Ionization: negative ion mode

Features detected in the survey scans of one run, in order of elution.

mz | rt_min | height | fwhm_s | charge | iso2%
134.894 | 10.17 | 5.1e0 | 14 | - | -
389.805 | 10.19 | 4.1e0 | 9 | - | -
299.784 | 10.20 | 4.1e0 | 17 | - | -
270.868 | 10.22 | 1.0e1 | 11 | - | -
243.815 | 10.24 | 5.1e0 | 12 | - | -
429.810 | 10.25 | 9.1e0 | 4 | - | -
485.283 | 10.25 | 5.1e0 | 6 | - | -
342.851 | 10.27 | 1.0e1 | 8 | - | -
103.919 | 10.27 | 7.1e0 | 7 | - | -
117.933 | 10.30 | 1.7e1 | 9 | - | -
188.891 | 10.30 | 1.2e1 | 13 | - | -
187.890 | 10.30 | 9.1e0 | 6 | - | -
219.833 | 10.30 | 6.1e0 | 6 | - | -
220.832 | 10.32 | 8.1e0 | 4 | - | -
102.950 | 10.34 | 1.2e1 | 5 | - | -
220.836 | 10.36 | 1.1e1 | 6 | - | -
218.825 | 10.36 | 4.1e0 | 5 | - | -
144.900 | 10.37 | 2.3e1 | 19 | - | -
174.866 | 10.39 | 1.9e1 | 22 | - | -
176.862 | 10.39 | 1.3e1 | 12 | - | -
418.798 | 10.39 | 6.1e0 | 10 | - | -
319.751 | 10.39 | 5.1e0 | 9 | - | -
117.928 | 10.42 | 1.9e1 | 77 | - | -
102.934 | 10.42 | 1.2e1 | 19 | - | -
250.947 | 10.42 | 1.0e1 | 9 | - | -
146.938 | 10.42 | 1.0e1 | 8 | - | -
340.854 | 10.46 | 1.3e1 | 7 | - | -
262.821 | 10.47 | 1.1e1 | 7 | - | -
114.940 | 10.49 | 9.8e0 | 12 | - | -
145.903 | 10.51 | 1.4e1 | 8 | - | -
187.888 | 10.51 | 8.5e0 | 19 | - | -
249.157 | 10.53 | 1.8e1 | 9 | - | -
140.903 | 10.53 | 1.8e1 | 35 | - | -
144.924 | 10.53 | 1.3e1 | 12 | - | -
219.832 | 10.54 | 7.1e0 | 9 | - | -
118.930 | 10.54 | 6.8e0 | 15 | - | -
229.185 | 10.54 | 6.6e0 | 4 | - | -
344.867 | 10.58 | 1.3e1 | 13 | - | -
134.896 | 10.58 | 9.1e0 | 10 | - | -
261.824 | 10.59 | 9.1e0 | 13 | - | -
148.902 | 10.61 | 1.5e1 | 14 | - | -
145.899 | 10.63 | 7.1e0 | 6 | - | -
248.941 | 10.64 | 1.2e1 | 14 | - | -
542.742 | 10.64 | 5.1e0 | 9 | - | -
496.753 | 10.64 | 5.1e0 | 9 | - | -
137.009 | 10.66 | 1.8e1 | 30 | - | -
216.829 | 10.66 | 5.1e0 | 14 | - | -
318.764 | 10.68 | 6.0e0 | 11 | - | -
114.936 | 10.70 | 1.2e1 | 11 | - | -
188.888 | 10.71 | 8.1e0 | 12 | - | -
102.937 | 10.73 | 1.3e1 | 7 | - | -
457.805 | 10.73 | 6.1e0 | 6 | - | -
220.819 | 10.73 | 4.1e0 | 9 | - | -
140.906 | 10.75 | 1.5e1 | 10 | - | -
143.904 | 10.75 | 1.5e1 | 7 | - | -
258.820 | 10.75 | 6.8e0 | 10 | - | -
142.896 | 10.78 | 1.1e1 | 14 | - | -
270.870 | 10.80 | 1.0e1 | 10 | - | -
102.952 | 10.80 | 8.9e0 | 9 | - | -
246.945 | 10.80 | 7.1e0 | 11 | - | -
114.935 | 10.81 | 1.1e1 | 6 | - | -
429.810 | 10.81 | 1.0e1 | 6 | - | -
184.888 | 10.81 | 1.0e1 | 4 | - | -
246.937 | 10.81 | 6.1e0 | 10 | - | -
338.861 | 10.83 | 4.2e0 | 8 | - | -
127.927 | 10.87 | 5.1e0 | 15 | - | -
265.149 | 10.88 | 9.1e0 | 7 | - | -
117.933 | 10.90 | 1.5e1 | 10 | - | -
175.880 | 10.90 | 4.1e0 | 6 | - | -
103.924 | 10.90 | 3.0e0 | 8 | - | -
161.897 | 10.92 | 2.1e1 | 12 | - | -
144.899 | 10.92 | 1.5e1 | 12 | - | -
140.900 | 10.97 | 1.5e1 | 9 | - | -
112.985 | 10.97 | 1.5e1 | 15 | - | -
154.946 | 10.97 | 7.1e0 | 13 | - | -
125.929 | 10.97 | 6.1e0 | 10 | - | -
501.150 | 10.97 | 6.1e0 | 7 | - | -
238.880 | 10.98 | 4.1e0 | 8 | - | -
340.866 | 11.00 | 1.3e1 | 15 | - | -
104.927 | 11.00 | 5.1e0 | 17 | - | -
187.943 | 11.02 | 6.1e0 | 11 | - | -
182.987 | 11.02 | 5.6e0 | 11 | - | -
174.870 | 11.04 | 1.9e1 | 11 | - | -
265.147 | 11.04 | 1.1e1 | 15 | - | -
243.204 | 11.05 | 6.1e0 | 10 | - | -
144.897 | 11.07 | 1.7e1 | 9 | - | -
342.862 | 11.07 | 7.1e0 | 11 | - | -
320.758 | 11.09 | 5.1e0 | 13 | - | -
501.133 | 11.10 | 6.1e0 | 8 | - | -
112.991 | 11.12 | 1.4e1 | 7 | - | -
158.893 | 11.14 | 2.0e1 | 34 | - | -
178.889 | 11.15 | 5.1e0 | 14 | - | -
145.900 | 11.17 | 9.1e0 | 17 | - | -
340.868 | 11.17 | 7.2e0 | 8 | - | -
188.886 | 11.21 | 9.1e0 | 10 | - | -
127.934 | 11.21 | 7.1e0 | 8 | - | -
264.829 | 11.24 | 8.1e0 | 6 | - | -
457.805 | 11.24 | 3.0e0 | 12 | - | -
143.898 | 11.27 | 1.4e1 | 12 | - | -
189.854 | 11.27 | 4.1e0 | 8 | - | -
174.866 | 11.29 | 1.6e1 | 35 | - | -
248.933 | 11.29 | 3.0e0 | 9 | - | -
112.983 | 11.32 | 1.4e1 | 8 | - | -
154.946 | 11.32 | 1.2e1 | 8 | - | -
117.933 | 11.36 | 2.0e1 | 7 | - | -
250.953 | 11.36 | 4.1e0 | 9 | - | -
161.894 | 11.38 | 2.3e1 | 9 | - | -
146.900 | 11.38 | 2.0e1 | 6 | - | -
118.931 | 11.38 | 8.1e0 | 8 | - | -
136.897 | 11.38 | 6.1e0 | 6 | - | -
307.804 | 11.38 | 4.1e0 | 6 | - | -
102.950 | 11.39 | 9.1e0 | 8 | - | -
243.199 | 11.39 | 9.1e0 | 9 | - | -
114.936 | 11.39 | 7.1e0 | 7 | - | -
143.901 | 11.43 | 1.5e1 | 10 | - | -
190.890 | 11.43 | 1.0e1 | 13 | - | -
101.936 | 11.43 | 6.1e0 | 19 | - | -
247.940 | 11.43 | 5.1e0 | 11 | - | -
184.890 | 11.46 | 7.1e0 | 10 | - | -
271.237 | 11.46 | 5.1e0 | 12 | - | -
137.010 | 11.49 | 1.8e1 | 9 | - | -
142.898 | 11.49 | 1.2e1 | 12 | - | -
137.012 | 11.51 | 1.5e1 | 22 | - | -
401.810 | 11.53 | 5.1e0 | 8 | - | -
485.292 | 11.55 | 1.3e1 | 13 | - | -
146.934 | 11.55 | 1.2e1 | 15 | - | -
118.931 | 11.56 | 1.1e1 | 8 | - | -
127.929 | 11.58 | 6.1e0 | 15 | - | -
370.793 | 11.61 | 5.5e0 | 8 | - | -
184.900 | 11.63 | 4.1e0 | 9 | - | -
161.893 | 11.65 | 1.8e1 | 9 | - | -
176.861 | 11.65 | 1.0e1 | 6 | - | -
242.838 | 11.66 | 6.1e0 | 7 | - | -
168.988 | 11.66 | 3.0e0 | 7 | - | -
143.899 | 11.72 | 1.4e1 | 15 | - | -
190.886 | 11.72 | 1.3e1 | 6 | - | -
271.227 | 11.72 | 7.1e0 | 13 | - | -
307.782 | 11.72 | 4.1e0 | 6 | - | -
146.901 | 11.73 | 1.9e1 | 20 | - | -
140.899 | 11.73 | 9.1e0 | 8 | - | -
112.986 | 11.77 | 1.2e1 | 29 | - | -
368.982 | 11.77 | 6.1e0 | 12 | - | -
144.925 | 11.80 | 1.5e1 | 20 | - | -
337.212 | 11.82 | 1.0e1 | 14 | - | -
148.901 | 11.82 | 7.5e0 | 9 | - | -
161.900 | 11.83 | 2.2e1 | 13 | - | -
114.938 | 11.83 | 7.7e0 | 9 | - | -
192.895 | 11.83 | 4.1e0 | 12 | - | -
344.857 | 11.85 | 1.7e1 | 13 | - | -
140.905 | 11.85 | 1.4e1 | 11 | - | -
188.888 | 11.87 | 9.6e0 | 9 | - | -
127.930 | 11.87 | 9.6e0 | 5 | - | -
320.752 | 11.87 | 4.4e0 | 8 | - | -
485.280 | 11.89 | 1.8e1 | 14 | - | -
174.869 | 11.90 | 1.7e1 | 22 | - | -
258.820 | 11.90 | 6.1e0 | 6 | - | -
271.232 | 11.90 | 5.1e0 | 4 | - | -
304.803 | 11.92 | 7.6e0 | 4 | - | -
134.892 | 11.92 | 6.1e0 | 16 | - | -
142.896 | 11.92 | 5.1e0 | 6 | - | -
129.937 | 11.95 | 8.1e0 | 11 | - | -
344.863 | 11.97 | 1.5e1 | 12 | - | -
240.881 | 11.99 | 6.1e0 | 7 | - | -
112.989 | 12.00 | 1.8e1 | 8 | - | -
176.867 | 12.00 | 6.1e0 | 9 | - | -
262.831 | 12.00 | 6.1e0 | 9 | - | -
501.151 | 12.00 | 5.1e0 | 9 | - | -
340.860 | 12.02 | 1.2e1 | 9 | - | -
117.929 | 12.04 | 2.3e1 | 45 | - | -
187.886 | 12.04 | 7.1e0 | 9 | - | -
104.930 | 12.07 | 4.1e0 | 13 | - | -
112.984 | 12.09 | 1.5e1 | 8 | - | -
148.903 | 12.09 | 7.5e0 | 5 | - | -
161.895 | 12.12 | 2.0e1 | 15 | - | -
136.893 | 12.12 | 6.1e0 | 18 | - | -
146.900 | 12.16 | 1.9e1 | 16 | - | -
142.897 | 12.17 | 9.1e0 | 19 | - | -
183.015 | 12.17 | 8.0e0 | 8 | - | -
140.900 | 12.19 | 1.2e1 | 7 | - | -
159.895 | 12.21 | 2.0e1 | 14 | - | -
144.898 | 12.21 | 1.4e1 | 8 | - | -
342.866 | 12.21 | 1.1e1 | 8 | - | -
118.929 | 12.23 | 1.1e1 | 11 | - | -
154.937 | 12.24 | 7.1e0 | 4 | - | -
137.012 | 12.26 | 1.8e1 | 12 | - | -
264.830 | 12.28 | 4.1e0 | 8 | - | -
143.898 | 12.29 | 1.4e1 | 12 | - | -
190.931 | 12.29 | 5.4e0 | 4 | - | -
199.854 | 12.29 | 4.1e0 | 13 | - | -
593.160 | 12.31 | 1.7e1 | 8 | - | -
137.008 | 12.33 | 1.7e1 | 13 | - | -
127.925 | 12.34 | 6.1e0 | 7 | - | -
101.935 | 12.36 | 6.1e0 | 9 | - | -
220.825 | 12.36 | 4.1e0 | 12 | - | -
117.926 | 12.38 | 1.7e1 | 8 | - | -
144.904 | 12.40 | 1.8e1 | 13 | - | -
176.861 | 12.41 | 1.3e1 | 27 | - | -
165.040 | 12.48 | 1.6e1 | 5 | - | -
112.988 | 12.50 | 1.9e1 | 23 | - | -
174.865 | 12.50 | 1.4e1 | 12 | - | -
261.816 | 12.55 | 3.0e0 | 9 | - | -
137.011 | 12.57 | 1.2e1 | 9 | - | -
340.862 | 12.57 | 1.1e1 | 9 | - | -
260.822 | 12.57 | 7.8e0 | 5 | - | -
134.888 | 12.57 | 7.1e0 | 11 | - | -
713.193 | 12.58 | 1.4e1 | 7 | - | -
127.927 | 12.58 | 8.1e0 | 8 | - | -
265.147 | 12.60 | 9.1e0 | 6 | - | -
129.930 | 12.62 | 6.1e0 | 7 | - | -
127.932 | 12.63 | 8.1e0 | 11 | - | -
342.861 | 12.65 | 1.0e1 | 13 | - | -
144.924 | 12.67 | 1.9e1 | 15 | - | -
101.933 | 12.67 | 5.1e0 | 9 | - | -
144.927 | 12.68 | 1.7e1 | 10 | - | -
144.896 | 12.68 | 1.3e1 | 20 | - | -
161.898 | 12.70 | 1.5e1 | 8 | - | -
174.865 | 12.77 | 1.7e1 | 23 | - | -
114.937 | 12.77 | 1.1e1 | 23 | - | -
184.896 | 12.77 | 9.1e0 | 8 | - | -
154.949 | 12.80 | 7.2e0 | 16 | - | -
299.268 | 12.82 | 1.1e1 | 7 | - | -
344.870 | 12.82 | 9.1e0 | 6 | - | -
102.935 | 12.85 | 8.6e0 | 7 | - | -
156.898 | 12.89 | 2.0e1 | 30 | - | -
140.899 | 12.89 | 6.1e0 | 10 | - | -
531.724 | 12.89 | 5.1e0 | 9 | - | -
161.898 | 12.91 | 1.2e1 | 6 | - | -
344.861 | 12.91 | 1.2e1 | 12 | - | -
165.909 | 12.91 | 3.0e0 | 9 | - | -
118.929 | 12.92 | 9.8e0 | 10 | - | -
114.941 | 12.94 | 8.1e0 | 11 | - | -
113.929 | 12.94 | 7.6e0 | 11 | - | -
143.895 | 12.97 | 1.1e1 | 15 | - | -
102.933 | 12.97 | 7.1e0 | 5 | - | -
269.219 | 12.97 | 6.1e0 | 9 | - | -
101.935 | 12.99 | 7.1e0 | 9 | - | -
160.894 | 13.02 | 2.4e1 | 11 | - | -
144.921 | 13.04 | 1.7e1 | 14 | - | -
137.011 | 13.06 | 1.8e1 | 33 | - | -
142.900 | 13.06 | 5.5e0 | 5 | - | -
925.245 | 13.08 | 9.1e0 | 7 | - | -
118.930 | 13.11 | 6.1e0 | 9 | - | -
340.866 | 13.18 | 1.5e1 | 7 | - | -
161.897 | 13.18 | 1.5e1 | 7 | - | -
270.875 | 13.18 | 4.1e0 | 4 | - | -
297.251 | 13.19 | 1.0e1 | 8 | - | -
1002.295 | 13.19 | 4.1e0 | 6 | - | -
344.867 | 13.21 | 1.0e1 | 9 | - | -
184.889 | 13.21 | 5.1e0 | 8 | - | -
146.937 | 13.23 | 1.1e1 | 3 | - | -
161.893 | 13.25 | 1.5e1 | 8 | - | -
129.932 | 13.26 | 7.1e0 | 14 | - | -
641.752 | 13.26 | 3.0e0 | 9 | - | -
144.927 | 13.30 | 2.0e1 | 7 | - | -
531.730 | 13.30 | 5.1e0 | 9 | - | -
114.936 | 13.31 | 1.1e1 | 16 | - | -
134.893 | 13.31 | 6.6e0 | 7 | - | -
142.900 | 13.31 | 6.1e0 | 7 | - | -
232.926 | 13.31 | 4.1e0 | 6 | - | -
160.892 | 13.33 | 2.3e1 | 12 | - | -
118.926 | 13.33 | 8.1e0 | 4 | - | -
140.903 | 13.35 | 9.1e0 | 12 | - | -
278.793 | 13.35 | 4.1e0 | 8 | - | -
112.986 | 13.40 | 2.2e1 | 24 | - | -
310.187 | 13.40 | 9.1e0 | 8 | - | -
637.161 | 13.40 | 9.1e0 | 3 | - | -
159.895 | 13.42 | 2.2e1 | 34 | - | -
174.867 | 13.42 | 1.5e1 | 22 | - | -
381.232 | 13.42 | 6.1e0 | 11 | - | -
1234.295 | 13.42 | 3.0e0 | 9 | - | -
144.924 | 13.43 | 2.2e1 | 17 | - | -
143.901 | 13.43 | 6.1e0 | 11 | - | -
102.934 | 13.45 | 1.5e1 | 36 | - | -
353.198 | 13.50 | 6.1e0 | 8 | - | -
129.930 | 13.50 | 5.1e0 | 7 | - | -
114.936 | 13.52 | 1.0e1 | 23 | - | -
188.887 | 13.52 | 6.1e0 | 12 | - | -
164.892 | 13.53 | 1.4e1 | 4 | - | -
925.232 | 13.53 | 1.3e1 | 16 | - | -
168.990 | 13.53 | 4.1e0 | 7 | - | -
158.895 | 13.55 | 2.1e1 | 9 | - | -
145.898 | 13.55 | 8.7e0 | 11 | - | -
117.927 | 13.57 | 1.6e1 | 7 | - | -
297.260 | 13.59 | 6.0e0 | 10 | - | -
134.894 | 13.62 | 9.1e0 | 9 | - | -
101.933 | 13.62 | 9.1e0 | 13 | - | -
299.254 | 13.62 | 6.1e0 | 11 | - | -
593.173 | 13.64 | 1.6e1 | 7 | - | -
161.899 | 13.64 | 1.5e1 | 19 | - | -
140.901 | 13.64 | 8.1e0 | 14 | - | -
353.200 | 13.64 | 7.4e0 | 6 | - | -
679.614 | 13.64 | 4.1e0 | 11 | - | -
190.889 | 13.65 | 6.1e0 | 12 | - | -
104.928 | 13.65 | 4.1e0 | 7 | - | -
146.928 | 13.69 | 8.8e0 | 11 | - | -
518.987 | 13.69 | 6.1e0 | 11 | - | -
713.200 | 13.71 | 1.7e1 | 10 | - | -
270.864 | 13.71 | 5.1e0 | 8 | - | -
882.510 | 13.71 | 3.0e0 | 10 | - | -
143.897 | 13.72 | 6.6e0 | 19 | - | -
637.153 | 13.74 | 1.2e1 | 10 | - | -
182.990 | 13.77 | 8.1e0 | 10 | - | -
154.945 | 13.77 | 7.1e0 | 20 | - | -
134.898 | 13.79 | 8.1e0 | 12 | - | -
140.905 | 13.82 | 7.1e0 | 9 | - | -
340.858 | 13.86 | 9.1e0 | 9 | - | -
113.929 | 13.86 | 8.1e0 | 5 | - | -
101.937 | 13.88 | 6.1e0 | 7 | - | -
188.888 | 13.88 | 4.1e0 | 11 | - | -
144.890 | 13.89 | 9.2e0 | 9 | - | -
123.902 | 13.89 | 5.1e0 | 9 | - | -
958.503 | 13.89 | 4.1e0 | 7 | - | -
342.853 | 13.91 | 1.0e1 | 5 | - | -
189.855 | 13.93 | 6.1e0 | 8 | - | -
161.890 | 13.96 | 8.1e0 | 6 | - | -
129.931 | 13.96 | 5.5e0 | 9 | - | -
429.301 | 13.98 | 6.1e0 | 5 | - | -
160.897 | 13.99 | 1.5e1 | 9 | - | -
926.233 | 13.99 | 1.5e1 | 11 | - | -
165.038 | 14.01 | 7.1e0 | 6 | - | -
713.189 | 14.03 | 2.3e1 | 18 | - | -
158.892 | 14.03 | 1.2e1 | 11 | - | -
293.181 | 14.05 | 8.1e0 | 15 | - | -
162.897 | 14.06 | 2.1e1 | 12 | - | -
127.932 | 14.08 | 9.1e0 | 8 | - | -
101.934 | 14.08 | 7.2e0 | 6 | - | -
741.157 | 14.10 | 6.4e0 | 11 | - | -
160.894 | 14.11 | 1.3e1 | 4 | - | -
146.897 | 14.11 | 1.3e1 | 15 | - | -
665.147 | 14.11 | 6.1e0 | 8 | - | -
169.879 | 14.13 | 5.1e0 | 4 | - | -
182.988 | 14.18 | 8.1e0 | 7 | - | -
144.925 | 14.20 | 2.3e1 | 33 | - | -
485.293 | 14.20 | 2.2e1 | 7 | - | -
925.246 | 14.22 | 2.1e1 | 27 | - | -
114.935 | 14.22 | 1.0e1 | 6 | - | -
118.927 | 14.22 | 6.1e0 | 4 | - | -
156.896 | 14.23 | 1.6e1 | 7 | - | -
125.929 | 14.23 | 1.1e1 | 29 | - | -
715.159 | 14.23 | 7.3e0 | 14 | - | -
594.160 | 14.25 | 6.1e0 | 9 | - | -
144.924 | 14.27 | 2.2e1 | 11 | - | -
143.897 | 14.27 | 8.1e0 | 11 | - | -
593.164 | 14.30 | 1.3e1 | 9 | - | -
161.893 | 14.30 | 1.1e1 | 6 | - | -
159.894 | 14.32 | 1.5e1 | 16 | - | -
160.897 | 14.33 | 1.5e1 | 7 | - | -
134.894 | 14.33 | 1.3e1 | 10 | - | -
162.893 | 14.35 | 1.9e1 | 13 | - | -
477.167 | 14.39 | 8.1e0 | 7 | - | -
143.901 | 14.39 | 5.1e0 | 11 | - | -
114.935 | 14.40 | 1.5e1 | 16 | - | -
156.896 | 14.40 | 1.1e1 | 7 | - | -
158.891 | 14.40 | 9.1e0 | 8 | - | -
160.893 | 14.44 | 1.3e1 | 4 | - | -
182.992 | 14.47 | 1.1e1 | 10 | - | -
117.930 | 14.49 | 1.9e1 | 10 | - | -
114.930 | 14.49 | 8.1e0 | 13 | - | -
325.194 | 14.50 | 9.9e0 | 7 | - | -
637.151 | 14.52 | 1.4e1 | 15 | - | -
176.863 | 14.52 | 8.1e0 | 14 | - | -
168.995 | 14.56 | 4.1e0 | 8 | - | -
125.899 | 14.57 | 7.1e0 | 8 | - | -
125.932 | 14.59 | 9.8e0 | 16 | - | -
154.948 | 14.59 | 8.1e0 | 7 | - | -
353.206 | 14.61 | 1.3e1 | 4 | - | -
144.924 | 14.66 | 1.8e1 | 16 | - | -
158.896 | 14.66 | 1.4e1 | 10 | - | -
325.182 | 14.67 | 7.1e0 | 6 | - | -
127.934 | 14.69 | 8.4e0 | 26 | - | -
123.901 | 14.69 | 7.1e0 | 10 | - | -
174.865 | 14.71 | 9.1e0 | 8 | - | -
161.898 | 14.71 | 9.1e0 | 8 | - | -
443.311 | 14.71 | 9.1e0 | 12 | - | -
714.193 | 14.73 | 1.8e1 | 7 | - | -
477.166 | 14.74 | 4.1e0 | 8 | - | -
102.936 | 14.78 | 1.0e1 | 9 | - | -
136.895 | 14.81 | 7.1e0 | 9 | - | -
715.193 | 14.83 | 1.2e1 | 19 | - | -
134.893 | 14.84 | 1.2e1 | 11 | - | -
125.900 | 14.88 | 6.1e0 | 8 | - | -
637.163 | 14.90 | 1.6e1 | 10 | - | -
156.897 | 14.90 | 1.4e1 | 12 | - | -
174.867 | 14.95 | 1.3e1 | 7 | - | -
134.897 | 14.96 | 1.5e1 | 18 | - | -
101.932 | 14.96 | 1.4e1 | 9 | - | -
158.895 | 14.98 | 1.3e1 | 12 | - | -
159.893 | 15.00 | 2.1e1 | 17 | - | -
146.902 | 15.01 | 1.0e1 | 23 | - | -
199.856 | 15.03 | 1.1e1 | 6 | - | -
160.893 | 15.07 | 2.0e1 | 17 | - | -
353.200 | 15.08 | 2.0e1 | 9 | - | -
262.818 | 15.08 | 7.5e0 | 8 | - | -
102.933 | 15.08 | 7.1e0 | 9 | - | -
1002.270 | 15.10 | 1.1e1 | 7 | - | -
156.895 | 15.12 | 1.8e1 | 8 | - | -
928.219 | 15.12 | 9.1e0 | 12 | - | -
353.207 | 15.17 | 1.9e1 | 6 | - | -
585.361 | 15.17 | 1.0e1 | 7 | - | -
1001.290 | 15.20 | 2.2e1 | 13 | - | -
